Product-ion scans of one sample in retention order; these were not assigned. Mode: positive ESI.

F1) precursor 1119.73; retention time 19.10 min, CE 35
|mz|relative abundance %|
|:---|:---|
|547.14|55|
|663.43|32|
|876.58|8|
|981.65|13|
|1057.04|100|
|1078.29|19|
|1091.28|40|
|1102.21|29|

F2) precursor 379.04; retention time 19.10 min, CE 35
|mz|relative abundance %|
|:---|:---|
|309.97|31|
|310.98|100|

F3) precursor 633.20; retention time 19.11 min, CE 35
|mz|relative abundance %|
|:---|:---|
|231.29|2|
|291.10|16|
|307.24|1|
|308.44|11|
|309.13|39|
|325.14|1|
|453.28|5|
|471.08|100|
|615.20|2|

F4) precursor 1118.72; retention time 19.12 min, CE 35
|mz|relative abundance %|
|:---|:---|
|745.23|100|
|910.39|85|
|918.38|83|
|920.01|76|

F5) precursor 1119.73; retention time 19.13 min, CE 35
|mz|relative abundance %|
|:---|:---|
|377.44|31|
|853.56|67|
|948.92|36|
|1044.22|98|
|1060.42|60|
|1078.91|100|

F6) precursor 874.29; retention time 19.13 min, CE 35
|mz|relative abundance %|
|:---|:---|
|316.19|19|
|323.26|12|
|629.36|23|
|632.40|34|
|642.38|18|
|643.27|12|
|705.09|14|
|729.55|58|
|743.93|65|
|752.06|12|
|769.30|13|
|792.35|34|
|800.15|60|
|800.96|71|
|838.87|14|
|840.45|42|
|851.97|100|
|856.18|67|

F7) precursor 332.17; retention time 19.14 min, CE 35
|mz|relative abundance %|
|:---|:---|
|115.17|2|
|126.23|1|
|141.21|1|
|144.08|32|
|157.14|2|
|158.18|10|
|172.06|58|
|189.16|42|
|215.12|2|
|240.17|3|
|258.16|100|
|259.14|4|
|276.15|2|
|284.02|4|
|297.22|1|
|301.23|20|
|314.16|26|
|315.14|61|

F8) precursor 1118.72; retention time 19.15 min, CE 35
|mz|relative abundance %|
|:---|:---|
|910.33|100|
|996.80|33|

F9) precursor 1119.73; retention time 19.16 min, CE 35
|mz|relative abundance %|
|:---|:---|
|618.43|100|
|1082.69|68|

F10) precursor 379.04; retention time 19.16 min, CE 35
|mz|relative abundance %|
|:---|:---|
|310.03|32|
|311.02|100|

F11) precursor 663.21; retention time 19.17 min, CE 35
|mz|relative abundance %|
|:---|:---|
|195.19|1|
|197.28|1|
|261.10|3|
|321.10|32|
|339.03|100|
|482.87|3|
|500.39|6|
|501.03|67|
|549.92|2|
|599.12|1|
|644.13|2|

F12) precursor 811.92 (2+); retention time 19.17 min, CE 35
|mz|relative abundance %|
|:---|:---|
|666.36|12|
|680.18|48|
|680.98|21|
|722.79|10|
|723.54|9|
|728.03|6|
|736.80|100|
|737.53|45|
|788.62|24|
|793.71|12|
|802.27|8|
|995.48|5|
|1065.53|5|
|1066.49|7|
|1164.60|8|
|1165.58|19|
|1166.53|7|
|1222.63|7|

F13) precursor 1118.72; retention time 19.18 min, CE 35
|mz|relative abundance %|
|:---|:---|
|509.15|20|
|634.30|17|
|747.25|100|
|869.23|29|
|993.67|17|
|1046.75|19|
|1082.79|21|

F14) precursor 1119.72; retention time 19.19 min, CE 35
|mz|relative abundance %|
|:---|:---|
|662.59|13|
|841.10|100|
|859.47|26|
|930.55|10|
|937.19|21|
|1037.76|45|
|1099.05|43|
|1101.93|10|
|1102.94|45|

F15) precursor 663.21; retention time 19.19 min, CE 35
|mz|relative abundance %|
|:---|:---|
|261.12|1|
|291.19|1|
|321.02|20|
|339.00|100|
|435.03|1|
|448.45|2|
|482.93|2|
|500.92|84|
|554.06|2|
|555.03|2|
|607.25|1|
|645.33|2|

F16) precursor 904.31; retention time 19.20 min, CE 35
|mz|relative abundance %|
|:---|:---|
|317.22|20|
|470.92|19|
|602.10|43|
|644.21|34|
|656.48|27|
|719.72|21|
|734.17|25|
|737.25|20|
|741.37|18|
|742.17|23|
|773.46|27|
|780.39|15|
|788.13|100|
|820.98|47|
|836.79|51|
|841.39|37|
|863.69|59|

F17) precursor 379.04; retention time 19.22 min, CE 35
|mz|relative abundance %|
|:---|:---|
|310.00|31|
|310.99|100|

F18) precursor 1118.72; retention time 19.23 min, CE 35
|mz|relative abundance %|
|:---|:---|
|451.21|41|
|529.60|53|
|710.30|32|
|845.02|18|
|940.89|100|
|945.11|57|
|1060.66|83|
|1094.25|86|

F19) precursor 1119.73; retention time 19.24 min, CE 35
|mz|relative abundance %|
|:---|:---|
|541.31|100|
|722.47|99|
|795.61|19|
|1101.09|65|

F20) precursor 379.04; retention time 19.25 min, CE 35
|mz|relative abundance %|
|:---|:---|
|310.05|43|
|310.96|100|

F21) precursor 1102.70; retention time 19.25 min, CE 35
|mz|relative abundance %|
|:---|:---|
|339.19|8|
|485.24|23|
|486.30|23|
|607.20|8|
|608.34|12|
|647.34|34|
|648.33|24|
|665.27|100|
|666.31|79|
|891.59|11|
|892.40|11|
|893.37|6|
|971.55|10|
|989.43|8|
|1043.45|13|
|1044.50|27|
|1083.54|16|
|1084.63|37|

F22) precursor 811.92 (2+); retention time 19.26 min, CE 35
|mz|relative abundance %|
|:---|:---|
|666.28|8|
|667.15|4|
|680.24|33|
|681.08|19|
|722.81|9|
|723.66|4|
|728.63|4|
|737.01|100|
|737.99|8|
|788.35|11|
|789.07|10|
|793.59|6|
|802.30|7|
|1066.50|5|
|1164.62|6|
|1165.62|14|
|1166.68|5|
|1222.58|6|

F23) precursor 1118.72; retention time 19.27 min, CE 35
|mz|relative abundance %|
|:---|:---|
|491.64|12|
|817.47|18|
|871.22|8|
|930.82|100|
|1060.71|7|

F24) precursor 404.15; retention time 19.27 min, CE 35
|mz|relative abundance %|
|:---|:---|
|117.28|5|
|195.19|27|
|220.72|23|
|225.29|26|
|230.84|15|
|306.99|10|
|315.24|10|
|317.36|31|
|321.64|30|
|323.95|9|
|333.20|29|
|353.35|100|
|358.20|21|
|371.91|45|
|376.23|34|
|378.10|11|
|386.00|92|

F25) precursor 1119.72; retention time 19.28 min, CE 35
|mz|relative abundance %|
|:---|:---|
|598.23|47|
|657.91|100|
|810.70|44|
|932.24|29|
|958.60|67|
|1101.57|45|

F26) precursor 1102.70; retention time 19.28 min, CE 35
|mz|relative abundance %|
|:---|:---|
|339.24|7|
|485.33|26|
|486.32|18|
|514.24|8|
|607.21|12|
|608.20|9|
|647.21|37|
|648.32|19|
|665.21|100|
|666.36|76|
|746.30|7|
|892.36|18|
|893.30|7|
|971.49|8|
|1043.41|10|
|1044.50|20|
|1083.55|14|
|1084.54|51|

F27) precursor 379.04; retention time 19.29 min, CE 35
|mz|relative abundance %|
|:---|:---|
|309.96|32|
|311.02|100|

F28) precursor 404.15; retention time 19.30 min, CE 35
|mz|relative abundance %|
|:---|:---|
|161.08|39|
|225.29|45|
|234.66|72|
|248.20|45|
|257.28|28|
|322.08|39|
|341.37|100|
|342.77|21|
|351.08|60|
|358.13|99|
|358.93|16|
|374.20|33|
|386.07|35|
|389.00|18|

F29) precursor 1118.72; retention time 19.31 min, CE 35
|mz|relative abundance %|
|:---|:---|
|583.50|100|
|956.34|38|
|983.38|60|

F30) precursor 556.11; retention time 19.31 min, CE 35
|mz|relative abundance %|
|:---|:---|
|162.16|5|
|409.98|100|
|531.26|1|

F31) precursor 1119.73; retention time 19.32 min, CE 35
|mz|relative abundance %|
|:---|:---|
|508.04|86|
|764.26|84|
|919.16|100|
|946.32|60|
|947.22|36|
|957.56|19|
|1091.60|78|

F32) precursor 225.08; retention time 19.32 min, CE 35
|mz|relative abundance %|
|:---|:---|
|207.07|100|

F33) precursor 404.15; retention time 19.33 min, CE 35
|mz|relative abundance %|
|:---|:---|
|207.32|8|
|224.55|27|
|332.93|11|
|357.01|9|
|358.21|7|
|360.12|19|
|376.49|20|
|386.18|100|
|387.25|85|
|396.29|48|

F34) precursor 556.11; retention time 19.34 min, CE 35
|mz|relative abundance %|
|:---|:---|
|162.10|4|
|410.02|100|

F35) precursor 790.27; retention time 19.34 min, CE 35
|mz|relative abundance %|
|:---|:---|
|270.72|9|
|379.84|17|
|448.39|24|
|465.23|21|
|485.12|9|
|545.48|8|
|651.31|100|
|656.33|16|
|674.26|40|
|684.26|23|
|691.76|28|
|715.99|47|
|746.12|17|
|772.02|19|
|773.60|43|

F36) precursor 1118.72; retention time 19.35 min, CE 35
|mz|relative abundance %|
|:---|:---|
|681.94|43|
|701.39|18|
|840.25|36|
|859.12|32|
|989.56|53|
|1033.76|100|
|1038.59|51|

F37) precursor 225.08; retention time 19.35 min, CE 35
|mz|relative abundance %|
|:---|:---|
|207.09|100|

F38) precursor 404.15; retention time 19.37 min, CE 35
|mz|relative abundance %|
|:---|:---|
|154.24|26|
|195.22|23|
|207.17|7|
|225.27|60|
|226.41|19|
|275.40|50|
|276.21|33|
|302.45|20|
|347.16|25|
|358.90|61|
|363.03|33|
|372.83|100|
|374.25|23|
|377.09|11|
|386.33|15|
|388.84|9|
|396.22|47|

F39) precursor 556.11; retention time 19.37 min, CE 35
|mz|relative abundance %|
|:---|:---|
|162.17|4|
|409.99|100|

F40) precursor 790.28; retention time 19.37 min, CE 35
|mz|relative abundance %|
|:---|:---|
|320.38|12|
|366.14|40|
|370.75|18|
|385.77|22|
|390.24|19|
|464.30|33|
|488.16|11|
|503.41|22|
|587.94|47|
|656.96|29|
|674.04|24|
|733.09|12|
|738.71|39|
|752.00|39|
|768.66|100|
|771.84|78|
|773.27|35|
|778.33|25|

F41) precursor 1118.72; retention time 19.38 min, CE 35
|mz|relative abundance %|
|:---|:---|
|666.54|14|
|671.58|100|
|853.36|91|
|882.41|41|
|892.90|75|
|1008.80|20|

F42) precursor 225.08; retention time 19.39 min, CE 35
|mz|relative abundance %|
|:---|:---|
|207.10|100|

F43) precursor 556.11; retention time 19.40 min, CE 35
|mz|relative abundance %|
|:---|:---|
|162.11|4|
|410.05|100|

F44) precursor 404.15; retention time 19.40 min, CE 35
|mz|relative abundance %|
|:---|:---|
|195.16|18|
|225.16|52|
|296.15|22|
|302.41|42|
|328.24|37|
|340.24|39|
|344.25|21|
|352.71|27|
|368.76|37|
|372.26|100|
|380.54|48|
|386.43|88|
|388.17|34|
|389.10|18|

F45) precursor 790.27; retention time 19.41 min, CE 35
|mz|relative abundance %|
|:---|:---|
|338.18|11|
|351.37|16|
|383.51|11|
|531.80|42|
|551.52|12|
|566.25|10|
|610.36|10|
|611.12|68|
|623.47|24|
|628.46|17|
|646.05|100|
|659.44|35|
|674.44|17|
|700.41|45|
|771.49|61|
|772.27|58|
|773.56|29|
|778.64|21|

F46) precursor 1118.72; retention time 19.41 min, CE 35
|mz|relative abundance %|
|:---|:---|
|317.41|35|
|465.35|100|
|858.78|98|
|910.87|25|
|956.72|33|
|987.47|23|
|1050.55|27|
|1056.43|63|
|1102.81|19|

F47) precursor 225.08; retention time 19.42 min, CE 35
|mz|relative abundance %|
|:---|:---|
|207.09|100|

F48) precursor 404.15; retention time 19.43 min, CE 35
|mz|relative abundance %|
|:---|:---|
|207.07|22|
|262.99|25|
|289.40|67|
|305.66|100|
|332.29|11|
|333.12|6|
|359.65|36|
|361.09|10|
|372.47|20|
|376.14|25|
|378.70|10|
|386.26|73|
|386.92|18|

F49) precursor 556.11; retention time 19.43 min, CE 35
|mz|relative abundance %|
|:---|:---|
|162.18|5|
|226.99|1|
|273.92|2|
|311.02|1|
|330.87|2|
|410.02|100|
|433.33|2|
|531.31|1|
|539.04|5|
|541.78|1|
|543.60|4|

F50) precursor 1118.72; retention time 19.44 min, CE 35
|mz|relative abundance %|
|:---|:---|
|372.23|21|
|787.49|39|
|916.08|74|
|928.71|100|
|961.72|65|

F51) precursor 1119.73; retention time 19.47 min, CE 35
|mz|relative abundance %|
|:---|:---|
|558.73|47|
|602.90|11|
|855.54|54|
|900.91|18|
|1045.74|100|
|1056.08|19|
|1075.71|43|
|1092.42|66|

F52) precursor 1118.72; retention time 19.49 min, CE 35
|mz|relative abundance %|
|:---|:---|
|501.29|44|
|502.37|15|
|1061.46|14|
|1092.06|100|

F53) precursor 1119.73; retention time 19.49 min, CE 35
|mz|relative abundance %|
|:---|:---|
|606.29|59|
|826.33|100|
|876.98|17|
|906.25|83|
|941.71|88|
|968.06|14|
|1073.48|41|
|1084.31|19|
|1091.65|15|

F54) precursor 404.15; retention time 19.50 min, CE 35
|mz|relative abundance %|
|:---|:---|
|192.33|8|
|195.06|6|
|207.21|15|
|225.02|100|
|229.02|6|
|241.93|13|
|283.07|7|
|318.08|26|
|322.81|8|
|328.92|7|
|330.13|11|
|345.19|6|
|350.79|11|
|360.46|7|
|374.05|10|
|375.50|20|
|376.14|14|
|386.27|27|

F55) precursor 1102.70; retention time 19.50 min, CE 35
|mz|relative abundance %|
|:---|:---|
|339.20|9|
|485.32|26|
|486.22|20|
|504.32|6|
|607.23|14|
|608.34|7|
|647.30|34|
|648.40|23|
|665.26|100|
|666.22|68|
|834.39|6|
|892.42|13|
|970.69|6|
|971.57|7|
|1043.30|10|
|1044.39|19|
|1083.71|24|
|1084.68|28|

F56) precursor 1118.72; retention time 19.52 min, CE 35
|mz|relative abundance %|
|:---|:---|
|640.99|100|

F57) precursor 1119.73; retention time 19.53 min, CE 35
|mz|relative abundance %|
|:---|:---|
|733.39|8|
|785.40|18|
|910.67|18|
|957.22|52|
|976.93|100|
|1014.76|22|
|1091.68|32|

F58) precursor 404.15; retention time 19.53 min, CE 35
|mz|relative abundance %|
|:---|:---|
|174.16|2|
|184.22|3|
|195.29|6|
|207.24|18|
|222.27|3|
|225.12|100|
|241.59|10|
|307.83|3|
|318.11|9|
|324.19|8|
|372.20|7|
|373.11|11|
|376.38|13|
|385.39|6|
|386.33|7|
|394.68|9|

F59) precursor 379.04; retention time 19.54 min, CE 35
|mz|relative abundance %|
|:---|:---|
|309.98|33|
|310.96|100|

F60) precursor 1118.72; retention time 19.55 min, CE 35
|mz|relative abundance %|
|:---|:---|
|708.41|53|
|732.24|25|
|1086.61|100|
|1100.54|66|

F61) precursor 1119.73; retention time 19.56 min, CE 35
|mz|relative abundance %|
|:---|:---|
|585.30|42|
|910.45|37|
|922.79|29|
|966.24|20|
|971.32|100|
|988.39|52|
|991.52|31|
|1013.46|51|

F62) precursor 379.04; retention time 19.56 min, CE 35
|mz|relative abundance %|
|:---|:---|
|309.96|32|
|310.93|100|

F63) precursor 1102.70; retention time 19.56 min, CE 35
|mz|relative abundance %|
|:---|:---|
|339.22|6|
|485.26|18|
|486.27|20|
|487.31|5|
|504.27|5|
|607.30|10|
|632.37|5|
|647.27|30|
|648.31|22|
|665.26|100|
|666.35|54|
|745.48|5|
|891.34|5|
|892.29|12|
|1043.42|14|
|1044.42|19|
|1083.57|17|
|1084.60|30|

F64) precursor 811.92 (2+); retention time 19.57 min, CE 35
|mz|relative abundance %|
|:---|:---|
|666.21|12|
|666.92|7|
|680.23|44|
|680.98|33|
|723.17|16|
|727.97|5|
|736.79|100|
|737.51|58|
|788.31|15|
|789.05|12|
|793.66|11|
|802.27|11|
|1065.47|4|
|1066.50|8|
|1164.45|10|
|1165.57|19|
|1166.57|10|
|1222.60|8|

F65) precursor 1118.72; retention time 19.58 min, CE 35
|mz|relative abundance %|
|:---|:---|
|791.39|39|
|956.49|100|
|1056.99|48|
|1083.09|35|

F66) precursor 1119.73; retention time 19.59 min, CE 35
|mz|relative abundance %|
|:---|:---|
|702.38|42|
|770.63|20|
|821.56|20|
|865.33|10|
|983.21|47|
|1086.97|60|
|1101.11|100|

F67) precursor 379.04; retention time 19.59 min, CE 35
|mz|relative abundance %|
|:---|:---|
|309.99|32|
|310.98|100|

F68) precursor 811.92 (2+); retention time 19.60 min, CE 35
|mz|relative abundance %|
|:---|:---|
|666.25|12|
|666.93|4|
|680.28|48|
|680.99|17|
|722.83|13|
|723.65|5|
|728.19|7|
|736.80|100|
|737.51|41|
|788.55|24|
|793.73|10|
|802.56|4|
|1066.52|8|
|1164.66|10|
|1165.56|18|
|1166.57|6|
|1221.62|4|
|1222.53|8|

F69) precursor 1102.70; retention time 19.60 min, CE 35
|mz|relative abundance %|
|:---|:---|
|485.24|25|
|486.27|21|
|607.22|13|
|608.36|10|
|632.30|6|
|647.32|29|
|648.36|22|
|665.25|100|
|666.28|82|
|746.35|7|
|891.32|6|
|892.49|12|
|970.47|6|
|971.46|7|
|1043.49|7|
|1044.44|21|
|1083.58|12|
|1084.54|47|

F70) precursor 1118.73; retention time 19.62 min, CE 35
|mz|relative abundance %|
|:---|:---|
|691.05|63|
|849.92|21|
|886.19|85|
|989.36|69|
|1008.54|100|
|1054.68|90|
|1091.99|21|
|1099.50|96|
|1100.53|52|

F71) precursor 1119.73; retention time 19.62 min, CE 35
|mz|relative abundance %|
|:---|:---|
|418.07|10|
|589.48|17|
|714.29|27|
|729.65|43|
|763.41|32|
|946.73|25|
|1002.13|25|
|1021.03|42|
|1084.72|9|
|1088.31|100|
|1097.64|87|

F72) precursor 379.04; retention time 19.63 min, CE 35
|mz|relative abundance %|
|:---|:---|
|310.00|30|
|310.95|100|

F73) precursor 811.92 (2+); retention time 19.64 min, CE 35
|mz|relative abundance %|
|:---|:---|
|666.24|12|
|667.01|6|
|680.28|48|
|681.07|23|
|722.90|14|
|723.73|9|
|728.20|6|
|736.80|100|
|737.50|47|
|788.57|25|
|793.68|10|
|802.61|5|
|1065.51|5|
|1066.49|7|
|1164.51|9|
|1165.59|20|
|1166.56|7|
|1222.58|7|

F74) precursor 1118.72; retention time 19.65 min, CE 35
|mz|relative abundance %|
|:---|:---|
|766.75|37|
|788.13|33|
|931.28|81|
|932.43|22|
|951.31|19|
|985.01|19|
|1056.77|100|
|1086.73|23|
|1098.82|9|
|1100.27|34|

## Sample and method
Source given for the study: Brassica oleracea var. capitata
Instrument: LTQ-FT (Thermo Fisher Scientific)
This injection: treatment: 6t compost; organism: Brassica oleracea var. capitata; cultivar: YR Seisyun; tissue: leaf
Data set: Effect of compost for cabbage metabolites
